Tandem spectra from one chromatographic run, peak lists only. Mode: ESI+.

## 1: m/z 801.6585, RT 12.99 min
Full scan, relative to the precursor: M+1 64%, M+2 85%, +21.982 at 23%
**Big peaks [> 20 %]** 184.0729
**Mid-size peaks [5–20 %]** 86.0962
**Small peaks [≤ 5 %]** 60.0809 / 124.9997 / 185.0766 / 186.0788 / 660.5815

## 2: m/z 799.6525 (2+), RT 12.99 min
**Big peaks [> 20 %]** 184.0730
**Mid-size peaks [5–20 %]** 86.0962
**Small peaks [≤ 5 %]** 60.0808 / 124.9999 / 185.0764 / 658.5753

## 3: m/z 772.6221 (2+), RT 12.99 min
**Big peaks [> 20 %]** 184.0730 / 631.5621
**Mid-size peaks [5–20 %]** 57.0700 / 67.0542 / 69.0698 / 81.0697 / 83.0854 / 86.0962 / 95.0853 / 97.1010 / 109.1009 / 120.9658 / 121.1011 / 164.0079

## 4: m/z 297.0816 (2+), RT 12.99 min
**Big peaks [> 20 %]** 299.0609
**Mid-size peaks [5–20 %]** 281.0500 / 283.0298
**Small peaks [≤ 5 %]** 73.0467 / 91.0571 / 225.0421 / 265.0179 / 266.9986

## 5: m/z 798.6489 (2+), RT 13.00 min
**Big peaks [> 20 %]** 184.0729
**Mid-size peaks [5–20 %]** 86.0962 / 185.0766
**Small peaks [≤ 5 %]** 60.0808 / 104.1067 / 124.9997 / 657.5660

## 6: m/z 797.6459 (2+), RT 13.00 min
**Big peaks [> 20 %]** 184.0729
**Mid-size peaks [5–20 %]** 86.0962
**Small peaks [≤ 5 %]** 60.0808 / 104.1068 / 120.9660 / 124.9997 / 164.0079 / 185.0770 / 656.5661

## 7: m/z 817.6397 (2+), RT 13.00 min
**Big peaks [> 20 %]** 184.0730
**Mid-size peaks [5–20 %]** 86.0962 / 146.9814
**Small peaks [≤ 5 %]** 60.0809 / 124.9995 / 185.0765 / 612.5712 / 634.5538

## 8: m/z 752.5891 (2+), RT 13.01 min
**Big peaks [> 20 %]** 67.0542 / 69.0697 / 79.0539 / 81.0696 / 91.0540 / 93.0693 / 95.0853 / 109.1011 / 119.0852 / 184.0725 / 294.3149 / 361.2726 / 392.2933 / 611.5693

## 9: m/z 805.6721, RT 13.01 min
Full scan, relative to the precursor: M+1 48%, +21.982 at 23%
**Big peaks [> 20 %]** 184.0729
**Mid-size peaks [5–20 %]** 86.0962
**Small peaks [≤ 5 %]** 60.0807 / 124.9995 / 185.0767 / 186.0775

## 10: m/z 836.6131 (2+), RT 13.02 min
**Big peaks [> 20 %]** 86.0961 / 146.9814 / 184.0727 / 653.5375
**Mid-size peaks [5–20 %]** 67.0542 / 69.0699 / 81.0697 / 83.0852 / 95.0854 / 97.1010 / 109.1008 / 207.9978 / 631.5634 / 777.5403

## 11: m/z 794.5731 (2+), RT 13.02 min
**Big peaks [> 20 %]** 184.0730
**Mid-size peaks [5–20 %]** 86.0962 / 185.0765
**Small peaks [≤ 5 %]** 60.0808 / 69.0697 / 81.0698 / 95.0852 / 104.1069 / 120.9659 / 124.9993 / 164.0081 / 186.0773 / 631.5681 / 653.5441

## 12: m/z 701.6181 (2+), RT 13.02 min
**Big peaks [> 20 %]** 105.0695 / 131.0852 / 384.3246 / 401.3513
**Mid-size peaks [5–20 %]** 117.0695 / 145.1005 / 355.2997 / 367.2989 / 665.5970
**Small peaks [≤ 5 %]** 81.0699 / 120.0809 / 122.0962 / 126.3087 / 201.1628

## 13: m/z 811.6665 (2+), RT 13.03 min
**Big peaks [> 20 %]** 184.0730
**Mid-size peaks [5–20 %]** 86.0962 / 146.9814
**Small peaks [≤ 5 %]** 57.0699 / 60.0807 / 71.0854 / 95.0854 / 124.9995 / 606.5493 / 628.5295 / 752.5242

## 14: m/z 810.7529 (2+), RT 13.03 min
**Big peaks [> 20 %]** 86.0962 / 146.9814 / 184.0729 / 627.5302
**Mid-size peaks [5–20 %]** 57.0700 / 71.0854 / 81.0696 / 83.0856 / 85.1010 / 95.0855 / 537.4855 / 551.5008 / 605.5457 / 751.5259

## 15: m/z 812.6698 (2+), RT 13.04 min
**Big peaks [> 20 %]** 184.0730
**Mid-size peaks [5–20 %]** 86.0962 / 146.9814 / 185.0768 / 207.9975
**Small peaks [≤ 5 %]** 57.0698 / 71.0854 / 81.0697 / 87.0995 / 95.0852 / 120.9659 / 124.9994 / 607.5596 / 629.5332

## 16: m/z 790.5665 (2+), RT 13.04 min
**Big peaks [> 20 %]** 184.0731
**Mid-size peaks [5–20 %]** 86.0963 / 185.0768 / 605.5474
**Small peaks [≤ 5 %]** 57.0700 / 60.0808 / 81.0696 / 95.0853 / 124.9995 / 186.0775

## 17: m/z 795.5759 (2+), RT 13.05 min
**Big peaks [> 20 %]** 184.0730
**Mid-size peaks [5–20 %]** 86.0962 / 120.9658 / 185.0764
**Small peaks [≤ 5 %]** 60.0808 / 71.0852 / 83.0853 / 95.0852 / 124.9994 / 146.9813 / 164.0078 / 186.0780 / 632.5623 / 654.5452

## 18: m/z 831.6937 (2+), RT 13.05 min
**Big peaks [> 20 %]** 184.0728
**Mid-size peaks [5–20 %]** 86.0962
**Small peaks [≤ 5 %]** 104.1067 / 124.9995 / 146.3875 / 146.9814 / 185.0759 / 213.0952 / 341.8319 / 394.5479 / 419.4847 / 634.1299 / 648.5931 / 654.4218

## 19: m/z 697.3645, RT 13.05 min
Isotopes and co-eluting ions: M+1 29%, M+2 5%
**Big peaks [> 20 %]** 57.0699 / 71.0852 / 81.0698 / 83.0854 / 85.1009 / 95.0854 / 97.1008 / 109.1017 / 209.0475 / 285.6846 / 441.5197 / 505.6763 / 594.1757 / 658.9965

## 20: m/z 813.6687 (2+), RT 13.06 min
**Big peaks [> 20 %]** 86.0962 / 146.9814 / 184.0730
**Mid-size peaks [5–20 %]** 185.0770 / 207.9978 / 608.5584 / 630.5397
**Small peaks [≤ 5 %]** 71.0853 / 81.0696 / 83.0853 / 95.0853 / 120.9658 / 124.9994 / 754.5259

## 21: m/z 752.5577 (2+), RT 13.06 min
**Big peaks [> 20 %]** 67.0541 / 69.0699 / 81.0699 / 91.0540 / 93.0697 / 95.0853 / 119.0851 / 121.1009 / 184.0729 / 236.1486 / 294.3137 / 361.2709 / 392.2898 / 611.5743

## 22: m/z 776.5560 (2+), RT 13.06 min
**Big peaks [> 20 %]** 120.9658 / 184.0730 / 635.5784
**Mid-size peaks [5–20 %]** 67.0541 / 69.0699 / 81.0698 / 83.0853 / 86.0963 / 93.0697 / 95.0852 / 97.1011 / 135.1164 / 164.0082 / 185.0761

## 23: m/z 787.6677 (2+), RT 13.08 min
**Big peaks [> 20 %]** 184.0730
**Mid-size peaks [5–20 %]** 86.0962
**Small peaks [≤ 5 %]** 60.0808 / 71.0854 / 81.0699 / 83.0849 / 93.0699 / 95.0855 / 109.1010 / 120.9660 / 124.9996 / 146.9816 / 185.0761 / 646.5921

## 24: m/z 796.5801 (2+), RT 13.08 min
**Big peaks [> 20 %]** 184.0730
**Mid-size peaks [5–20 %]** 86.0963 / 655.5614
**Small peaks [≤ 5 %]** 57.0699 / 67.0542 / 83.0851 / 95.0850 / 120.9660 / 124.9995 / 146.9813 / 164.0083 / 185.0768 / 613.5706 / 633.5682

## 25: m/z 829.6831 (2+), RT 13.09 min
**Big peaks [> 20 %]** 184.0731
**Mid-size peaks [5–20 %]** 86.0963
**Small peaks [≤ 5 %]** 60.0808 / 97.1364 / 104.1068 / 124.9997 / 146.9814 / 185.0762 / 281.6815 / 507.2385 / 507.6123 / 528.3402 / 542.0192 / 646.5940

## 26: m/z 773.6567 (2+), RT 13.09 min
**Big peaks [> 20 %]** 184.0729 / 632.5665
**Mid-size peaks [5–20 %]** 86.0962 / 95.0852
**Small peaks [≤ 5 %]** 67.0543 / 69.0699 / 81.0698 / 83.0854 / 97.1011 / 109.1010 / 121.1010 / 124.9995 / 135.1165 / 185.0762

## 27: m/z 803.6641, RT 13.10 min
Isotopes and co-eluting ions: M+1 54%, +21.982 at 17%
**Big peaks [> 20 %]** 184.0730
**Mid-size peaks [5–20 %]** 86.0962
**Small peaks [≤ 5 %]** 60.0808 / 104.1068 / 124.9996 / 185.0765

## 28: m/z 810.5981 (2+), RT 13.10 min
**Big peaks [> 20 %]** 57.0699 / 71.0854 / 86.0962 / 95.0854 / 146.9813 / 184.0730 / 537.4870 / 551.5006 / 627.5226
**Mid-size peaks [5–20 %]** 67.0541 / 81.0697 / 85.1011 / 109.1009 / 605.5468

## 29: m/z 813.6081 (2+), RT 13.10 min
**Big peaks [> 20 %]** 146.9815 / 184.0731
**Mid-size peaks [5–20 %]** 86.0962 / 185.0772 / 207.9974 / 630.5377
**Small peaks [≤ 5 %]** 57.0699 / 69.0697 / 95.0850 / 120.9656 / 124.9996 / 186.0779 / 608.5562 / 754.5233

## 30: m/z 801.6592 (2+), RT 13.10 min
**Big peaks [> 20 %]** 184.0730
**Mid-size peaks [5–20 %]** 86.0962 / 185.0768
**Small peaks [≤ 5 %]** 57.0700 / 60.0807 / 95.0854 / 104.1065 / 120.9657 / 124.9998 / 164.0079 / 186.0775 / 374.3515 / 660.5637

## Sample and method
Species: Homo sapiens
Acquired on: Thermo Q Exactive Orbitrap
Preparation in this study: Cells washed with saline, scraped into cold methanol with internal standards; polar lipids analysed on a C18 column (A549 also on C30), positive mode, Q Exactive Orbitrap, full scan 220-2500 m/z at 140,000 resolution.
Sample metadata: time: 24 hours; method: reversed phase C18, positive mode; material: lung cancer cells; genotype: wild type; strain: A549
Dataset: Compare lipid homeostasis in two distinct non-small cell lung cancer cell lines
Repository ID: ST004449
